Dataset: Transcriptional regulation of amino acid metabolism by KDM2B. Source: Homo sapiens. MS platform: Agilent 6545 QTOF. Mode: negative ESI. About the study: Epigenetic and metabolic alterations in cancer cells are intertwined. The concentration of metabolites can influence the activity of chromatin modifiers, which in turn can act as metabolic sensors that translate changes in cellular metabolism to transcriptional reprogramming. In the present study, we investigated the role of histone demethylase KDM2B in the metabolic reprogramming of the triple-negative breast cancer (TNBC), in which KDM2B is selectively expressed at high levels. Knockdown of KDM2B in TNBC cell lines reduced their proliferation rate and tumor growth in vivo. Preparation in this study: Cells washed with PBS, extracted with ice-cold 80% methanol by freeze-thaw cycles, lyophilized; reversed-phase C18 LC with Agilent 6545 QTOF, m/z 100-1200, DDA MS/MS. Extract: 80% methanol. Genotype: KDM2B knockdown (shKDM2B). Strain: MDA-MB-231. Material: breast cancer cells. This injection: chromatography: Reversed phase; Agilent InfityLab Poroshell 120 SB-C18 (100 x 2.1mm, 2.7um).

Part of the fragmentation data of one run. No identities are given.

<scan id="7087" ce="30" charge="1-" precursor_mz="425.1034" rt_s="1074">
<Mz>381.1100 382.1137 425.1062</Mz>
<abundance>1.00 0.13 0.42</abundance>
</scan>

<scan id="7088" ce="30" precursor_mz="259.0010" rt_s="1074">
<Mz>72.9626 102.9472 128.0220 129.0199 130.0166 146.9373 154.9915 174.9974 192.9899 195.0043 198.9983 216.0385 217.0328 218.9868 230.9849 238.9922 242.0348 258.9995</Mz>
<abundance>0.07 0.29 0.09 0.41 0.32 1.00 0.32 0.65 0.14 0.16 0.08 0.08 0.10 0.08 0.10 0.12 0.10 0.10</abundance>
</scan>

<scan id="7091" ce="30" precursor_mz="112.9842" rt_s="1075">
<Mz>68.9943 69.6346 112.9837</Mz>
<abundance>1.00 0.12 0.04</abundance>
</scan>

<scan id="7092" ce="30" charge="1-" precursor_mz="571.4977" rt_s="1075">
<Mz>70.9017 121.0066 124.0671 130.0152 131.0123 159.0445 198.7988 282.2523 416.4788 423.1937 427.8054 525.4187</Mz>
<abundance>0.84 0.25 0.28 0.58 0.41 0.61 0.29 0.26 0.30 0.28 0.30 1.00</abundance>
</scan>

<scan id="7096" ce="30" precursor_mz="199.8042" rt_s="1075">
<Mz>58.0001 62.0867 79.0413 132.9901 135.0056 162.8380 164.8351 178.9927 180.9899 199.8049</Mz>
<abundance>0.02 0.03 0.04 0.04 0.06 0.60 0.53 0.08 0.04 1.00</abundance>
</scan>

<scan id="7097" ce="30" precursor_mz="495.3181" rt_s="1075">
<Mz>431.3010 432.3064 449.3136 450.3174</Mz>
<abundance>1.00 0.18 0.89 0.14</abundance>
</scan>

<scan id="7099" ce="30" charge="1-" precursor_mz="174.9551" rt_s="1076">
<Mz>111.0052 118.9646 130.0152 146.9609 154.9915 160.9756 174.9557</Mz>
<abundance>0.07 0.10 0.05 1.00 0.14 0.11 0.13</abundance>
</scan>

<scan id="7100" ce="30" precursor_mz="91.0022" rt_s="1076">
<Mz>90.9329</Mz>
<abundance>1.00</abundance>
</scan>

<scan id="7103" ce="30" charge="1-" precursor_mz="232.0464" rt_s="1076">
<Mz>56.9309 65.0434 72.9579 86.0085 87.0051 89.0033 99.9243 100.0248 101.0209 102.0036 103.8688 115.9193 116.9957 144.9225 166.9917 185.8742 187.8705 190.9940 192.9898 204.9881 210.9818 213.8684 232.0474</Mz>
<abundance>0.01 0.01 0.01 0.02 0.06 0.02 0.03 0.02 0.03 0.04 0.01 0.05 0.02 0.02 0.03 0.03 0.08 0.02 0.02 0.03 0.02 0.03 1.00</abundance>
</scan>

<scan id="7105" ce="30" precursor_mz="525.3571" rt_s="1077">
<Mz>56.0601 169.0387 404.9844 418.9729 457.3707</Mz>
<abundance>0.42 0.41 0.59 0.48 1.00</abundance>
</scan>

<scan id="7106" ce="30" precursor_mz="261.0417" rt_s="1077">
<Mz>129.0199 130.0167 131.0123 217.0329 218.0309 240.9881 243.0307 244.0264 261.0432</Mz>
<abundance>0.28 1.00 0.64 0.20 0.28 0.04 0.11 0.10 0.10</abundance>
</scan>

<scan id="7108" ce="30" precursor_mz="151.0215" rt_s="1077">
<Mz>71.9726 104.0196 105.0159 130.0152 131.0122</Mz>
<abundance>0.09 0.15 1.00 0.15 0.46</abundance>
</scan>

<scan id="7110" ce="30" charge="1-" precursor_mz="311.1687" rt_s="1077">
<Mz>162.9977 179.0131 204.9881 242.9876 253.1045 271.0008 290.9867 311.1695</Mz>
<abundance>0.01 0.02 0.01 0.01 0.01 0.02 0.04 1.00</abundance>
</scan>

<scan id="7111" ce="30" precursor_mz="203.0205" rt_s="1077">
<Mz>129.0200 130.0166 157.0151 158.0108</Mz>
<abundance>0.07 0.18 0.36 1.00</abundance>
</scan>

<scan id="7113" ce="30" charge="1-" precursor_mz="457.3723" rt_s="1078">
<Mz>295.2466 313.2574 331.2685 332.2721 367.3054 385.3156 386.3148 457.3706</Mz>
<abundance>0.08 0.19 0.20 0.03 0.09 0.60 0.06 1.00</abundance>
</scan>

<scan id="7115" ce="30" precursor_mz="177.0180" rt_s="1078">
<Mz>70.0032 87.0051 92.9946 102.0046 113.0008 121.0457 130.0166 131.0137 132.0117 141.8670 145.0284 147.0082 157.0077 159.8216 177.0175</Mz>
<abundance>0.24 0.08 1.00 0.11 0.93 0.06 0.09 0.31 0.41 0.37 0.07 0.09 0.08 0.07 0.39</abundance>
</scan>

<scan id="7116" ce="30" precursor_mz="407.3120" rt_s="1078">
<Mz>81.8691 151.9317 181.8940 222.1875 366.9854 386.9854 397.4610</Mz>
<abundance>0.56 0.69 0.59 0.72 1.00 0.78 0.70</abundance>
</scan>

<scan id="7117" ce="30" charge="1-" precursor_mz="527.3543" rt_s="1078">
<Mz>72.9603 113.1011 188.8688 215.1288 232.2319 240.9917 249.2383 255.0134 255.2337 382.2138</Mz>
<abundance>0.86 0.82 0.81 0.96 0.76 0.79 0.77 0.84 1.00 0.83</abundance>
</scan>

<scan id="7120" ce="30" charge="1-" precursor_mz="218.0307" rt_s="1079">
<Mz>86.0085 87.0048 135.0056 143.0348 144.0314 145.0284 171.0299 172.0275 173.0225 198.9823 200.0193 218.0310</Mz>
<abundance>0.03 0.06 0.02 0.02 0.12 0.12 0.05 0.39 0.39 0.03 0.02 1.00</abundance>
</scan>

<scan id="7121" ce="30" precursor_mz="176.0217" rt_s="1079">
<Mz>91.9731 92.9947 97.0127 111.0041 113.0007 118.9647 130.0166 131.0123 146.0108 146.9607 154.9915 160.9758 176.0228</Mz>
<abundance>0.05 0.49 0.05 0.07 0.48 0.16 0.23 0.09 0.08 1.00 0.11 0.09 0.23</abundance>
</scan>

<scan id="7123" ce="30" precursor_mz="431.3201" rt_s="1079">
<Mz>71.9361 75.8775 87.9723 99.0069 147.9749 158.9741 203.0368 217.8936 243.0056 266.9838 298.8054 331.2684 370.9922 387.3250 390.9876 410.9872</Mz>
<abundance>0.98 0.58 0.56 0.86 0.60 0.57 0.57 0.52 0.81 0.51 0.60 0.78 1.00 0.67 0.94 0.96</abundance>
</scan>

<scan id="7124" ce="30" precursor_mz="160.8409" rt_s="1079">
<Mz>65.9677 71.0293 87.0059 99.0434 104.9852 116.9274 120.9889 131.9834 132.9798 140.9962 142.9245 160.8403</Mz>
<abundance>0.01 0.03 0.01 0.01 0.01 0.06 0.02 0.04 0.07 0.02 0.02 1.00</abundance>
</scan>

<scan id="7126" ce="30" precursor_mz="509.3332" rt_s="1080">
<Mz>112.8846 175.1028 255.0289 311.3310 335.6870 431.3007 432.3051 463.3292 464.3234</Mz>
<abundance>0.05 0.04 0.04 0.04 0.04 1.00 0.19 0.46 0.08</abundance>
</scan>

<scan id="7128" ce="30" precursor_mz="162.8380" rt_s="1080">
<Mz>89.0033 92.9947 116.9981 118.9918 142.9907 145.8703 162.8379</Mz>
<abundance>0.02 0.03 0.01 0.13 0.06 0.01 1.00</abundance>
</scan>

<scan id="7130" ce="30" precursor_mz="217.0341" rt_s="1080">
<Mz>86.0085 87.0051 99.9243 133.0090 143.0348 144.0316 152.9959 171.0304 172.0274 176.9948 197.0031 200.0194 217.0358</Mz>
<abundance>0.06 0.05 0.03 0.03 0.08 0.21 0.06 0.17 0.51 0.03 0.04 0.04 1.00</abundance>
</scan>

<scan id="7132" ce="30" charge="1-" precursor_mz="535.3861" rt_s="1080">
<Mz>94.9788 489.3792 490.3867</Mz>
<abundance>0.20 1.00 0.16</abundance>
</scan>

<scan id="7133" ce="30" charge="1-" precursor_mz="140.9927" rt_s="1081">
<Mz>70.1022 72.3721 72.8239 119.8720</Mz>
<abundance>1.00 0.24 0.27 0.28</abundance>
</scan>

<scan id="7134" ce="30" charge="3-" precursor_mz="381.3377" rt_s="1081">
<Mz>147.6273 186.8951 213.0136 236.9968 257.0066 308.1870 320.9966 340.9814 381.3364 386.2211 409.8594 927.8447</Mz>
<abundance>0.01 0.01 0.01 0.01 0.01 0.01 0.01 0.01 1.00 0.01 0.01 0.01</abundance>
</scan>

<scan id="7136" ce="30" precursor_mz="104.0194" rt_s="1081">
<Mz>62.8723 72.1089 85.4791</Mz>
<abundance>0.68 1.00 0.67</abundance>
</scan>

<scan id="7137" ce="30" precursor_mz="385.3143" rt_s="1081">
<Mz>76.9687 131.0165 135.0475 260.9956 278.9841 281.0016 313.2573 331.2684 332.2715 344.9757 364.9865 367.3061 368.3093 385.3156</Mz>
<abundance>0.01 0.01 0.05 0.01 0.01 0.01 0.03 0.14 0.01 0.01 0.01 0.06 0.01 1.00</abundance>
</scan>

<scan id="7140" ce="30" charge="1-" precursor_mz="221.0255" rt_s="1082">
<Mz>89.0035 92.9947 113.0008 130.0166 131.0123 145.0284 154.9915 157.0077 174.0243 175.0185 176.0184 177.8446 184.8784 185.8740 191.0148 200.9969</Mz>
<abundance>0.39 0.04 0.05 0.08 0.34 0.07 0.16 0.04 0.08 0.24 0.05 0.21 0.36 1.00 0.17 0.06</abundance>
</scan>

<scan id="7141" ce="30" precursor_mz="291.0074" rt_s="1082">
<Mz>115.9738 130.0152 131.0125 144.0313 145.0286 166.9917 186.9971 201.1105 204.9881 207.0045 210.9818 227.0112 246.0631 247.0582 250.9942 255.8925 270.9796</Mz>
<abundance>0.07 0.18 0.36 0.30 0.65 0.18 1.00 0.07 0.18 0.32 0.09 0.08 0.07 0.11 0.16 0.08 0.14</abundance>
</scan>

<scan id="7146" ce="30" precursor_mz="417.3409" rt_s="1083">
<Mz>65.0668 69.9693 76.9687 94.9788 131.0151 149.0271 215.2635 307.7667 345.2484 356.9793 390.0580</Mz>
<abundance>0.07 0.33 0.13 0.22 0.08 1.00 0.07 0.08 0.48 0.12 0.09</abundance>
</scan>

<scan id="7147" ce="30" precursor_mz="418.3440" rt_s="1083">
<Mz>76.9687 94.9788 133.0323 149.0273 150.0278 275.0140 318.9824 345.2494 346.2495 347.8869 378.9812</Mz>
<abundance>0.15 0.11 0.07 1.00 0.11 0.11 0.08 0.29 0.09 0.09 0.17</abundance>
</scan>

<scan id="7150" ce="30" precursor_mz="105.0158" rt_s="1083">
<Mz>51.2919 53.8957 71.2193 75.2050 85.7827</Mz>
<abundance>0.57 0.57 1.00 0.58 0.68</abundance>
</scan>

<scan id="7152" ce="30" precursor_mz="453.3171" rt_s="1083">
<Mz>72.9597 85.9956 114.0217 189.1448 348.9850 352.9891 381.1105 385.3228</Mz>
<abundance>0.92 0.76 0.82 0.90 1.00 0.83 0.99 0.96</abundance>
</scan>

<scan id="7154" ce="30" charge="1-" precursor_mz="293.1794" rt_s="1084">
<Mz>96.9583 293.1788</Mz>
<abundance>0.13 1.00</abundance>
</scan>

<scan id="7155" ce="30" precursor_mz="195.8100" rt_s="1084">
<Mz>130.9910 160.8403 164.8351 195.8100</Mz>
<abundance>0.30 1.00 0.05 0.98</abundance>
</scan>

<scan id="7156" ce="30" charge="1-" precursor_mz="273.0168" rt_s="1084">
<Mz>59.0124 78.9574 92.9947 96.9582 129.0198 130.0152 142.9926 169.0074 172.1816 189.0141 192.9924 204.9881 208.9846 212.9989 232.9858 252.9899</Mz>
<abundance>0.12 0.15 0.19 1.00 0.29 0.22 0.17 0.97 0.11 0.38 0.22 0.15 0.28 0.16 0.73 0.37</abundance>
</scan>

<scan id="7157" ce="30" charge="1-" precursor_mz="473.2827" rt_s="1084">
<Mz>56.9875 60.0157 89.0591 147.0116 245.0375 293.8418 328.9813 348.9850 353.0016 412.9780 432.9970 473.2862</Mz>
<abundance>0.01 0.01 0.01 0.01 0.01 0.01 0.02 0.01 0.01 0.01 0.01 1.00</abundance>
</scan>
